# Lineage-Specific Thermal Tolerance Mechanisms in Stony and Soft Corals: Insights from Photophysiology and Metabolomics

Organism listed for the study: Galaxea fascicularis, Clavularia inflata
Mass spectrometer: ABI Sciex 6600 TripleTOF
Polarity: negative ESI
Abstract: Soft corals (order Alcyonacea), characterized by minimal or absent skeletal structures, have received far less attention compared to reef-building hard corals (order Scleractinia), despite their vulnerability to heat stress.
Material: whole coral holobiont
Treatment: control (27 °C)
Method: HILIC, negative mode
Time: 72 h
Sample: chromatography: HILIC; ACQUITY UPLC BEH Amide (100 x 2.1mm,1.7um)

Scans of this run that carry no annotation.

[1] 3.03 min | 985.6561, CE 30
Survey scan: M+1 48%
idx	mass/charge	Rel. Int.
1	436.285	15.6
2	462.298	100.0
3	464.314	3.1
4	923.577	5.5
5	925.557	3.0
6	925.575	1.4
7	949.585	9.1
8	959.507	1.9
9	959.558	9.6
10	959.624	4.2
11	985.659	35.3

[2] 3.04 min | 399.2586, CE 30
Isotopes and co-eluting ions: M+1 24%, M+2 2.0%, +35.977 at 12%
idx	mass/charge	Rel. Int.
1	84.006	1.9
2	115.085	5.0
3	116.076	7.8
4	129.102	12.8
5	130.089	21.1
6	143.120	14.8
7	187.110	7.7
8	211.147	4.5
9	228.167	4.7
10	242.191	30.4
11	298.243	5.3
12	355.272	45.5
13	355.287	7.8
14	361.174	7.8
15	399.264	100.0

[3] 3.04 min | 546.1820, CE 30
idx	mass/charge	Rel. Int.
1	154.898	3.4
2	213.936	9.4
3	218.104	1.5
4	253.215	5.6
5	269.955	1.2
6	275.203	12.4
7	277.216	2.5
8	464.321	1.2
9	472.308	1.2
10	472.333	2.3
11	480.296	1.4
12	485.132	8.3
13	494.311	1.6
14	494.366	27.2
15	496.234	1.3
16	496.322	2.8
17	496.378	1.6
18	508.246	2.1
19	510.208	100.0
20	516.307	1.1
21	546.186	4.4

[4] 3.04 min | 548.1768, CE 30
idx	mass/charge	Rel. Int.
1	59.015	3.3
2	154.897	1.2
3	156.895	1.7
4	213.935	2.7
5	215.933	1.6
6	218.102	11.1
7	236.117	3.1
8	255.235	53.2
9	269.965	1.0
10	271.954	1.2
11	277.212	1.5
12	429.283	1.4
13	474.343	100.0
14	487.125	2.6
15	496.318	1.3
16	496.369	2.5
17	510.203	29.8
18	510.245	2.4
19	510.327	1.1
20	512.204	26.1
21	512.349	3.3
22	548.183	4.0

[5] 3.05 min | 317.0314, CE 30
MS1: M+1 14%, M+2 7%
idx	mass/charge	Rel. Int.
1	59.012	21.9
2	71.002	8.0
3	86.988	26.5
4	114.992	71.2
5	142.983	90.7
6	175.002	69.0
7	175.008	12.5
8	225.059	71.1
9	225.259	71.1
10	226.067	14.3
11	227.008	100.0
12	227.233	14.3

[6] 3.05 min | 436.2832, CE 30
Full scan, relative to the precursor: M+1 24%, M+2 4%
idx	mass/charge	Rel. Int.
1	78.960	4.5
2	140.013	9.3
3	152.996	0.9
4	196.039	22.5
5	239.240	13.3
6	375.232	6.6
7	393.240	0.6
8	436.287	100.0

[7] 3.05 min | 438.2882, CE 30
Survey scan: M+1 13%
idx	mass/charge	Rel. Int.
1	78.959	3.7
2	140.011	5.9
3	141.013	0.6
4	142.017	1.3
5	196.037	10.9
6	197.040	6.3
7	198.043	7.4
8	239.237	5.8
9	240.241	3.1
10	241.245	4.5
11	375.227	1.5
12	376.242	0.6
13	377.233	3.8
14	436.284	19.3
15	438.290	100.0

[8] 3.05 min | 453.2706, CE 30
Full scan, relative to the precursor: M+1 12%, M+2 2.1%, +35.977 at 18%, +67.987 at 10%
idx	mass/charge	Rel. Int.
1	116.065	1.6
2	116.071	4.8
3	127.050	10.0
4	140.011	0.6
5	140.068	1.2
6	157.084	2.5
7	196.046	2.1
8	198.044	3.5
9	208.125	2.1
10	229.145	2.2
11	229.154	0.7
12	240.142	5.0
13	244.136	3.1
14	256.231	2.4
15	256.241	4.7
16	378.250	4.8
17	379.233	1.4
18	379.248	5.7
19	392.222	3.9
20	409.285	11.9
21	438.287	19.6
22	438.303	4.6
23	453.276	100.0

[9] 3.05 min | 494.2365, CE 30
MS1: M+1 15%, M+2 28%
idx	mass/charge	Rel. Int.
1	78.959	2.5
2	138.920	2.1
3	196.035	3.6
4	197.954	2.3
5	197.967	1.8
6	253.977	1.0
7	275.199	2.6
8	297.270	1.3
9	375.232	2.3
10	405.292	2.9
11	428.263	2.8
12	436.284	100.0
13	436.316	1.6
14	456.229	1.1
15	458.260	1.4
16	462.302	5.7

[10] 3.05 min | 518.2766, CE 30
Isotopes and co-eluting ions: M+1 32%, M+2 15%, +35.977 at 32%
idx	mass/charge	Rel. Int.
1	78.960	1.1
2	162.965	2.1
3	196.037	2.8
4	222.001	5.5
5	278.027	3.1
6	375.222	1.9
7	436.285	100.0
8	436.342	1.4
9	458.269	1.4
10	466.331	11.7
11	468.335	1.9
12	518.275	71.9

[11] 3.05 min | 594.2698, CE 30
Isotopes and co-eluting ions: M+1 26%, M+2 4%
idx	mass/charge	Rel. Int.
1	178.944	2.5
2	237.981	5.6
3	294.005	1.6
4	508.345	1.5
5	520.379	15.5
6	534.252	100.0

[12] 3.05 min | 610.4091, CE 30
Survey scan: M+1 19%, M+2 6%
idx	mass/charge	Rel. Int.
1	224.067	1.2
2	311.296	11.3
3	447.329	1.4
4	534.248	3.2
5	536.379	100.0
6	536.412	22.9
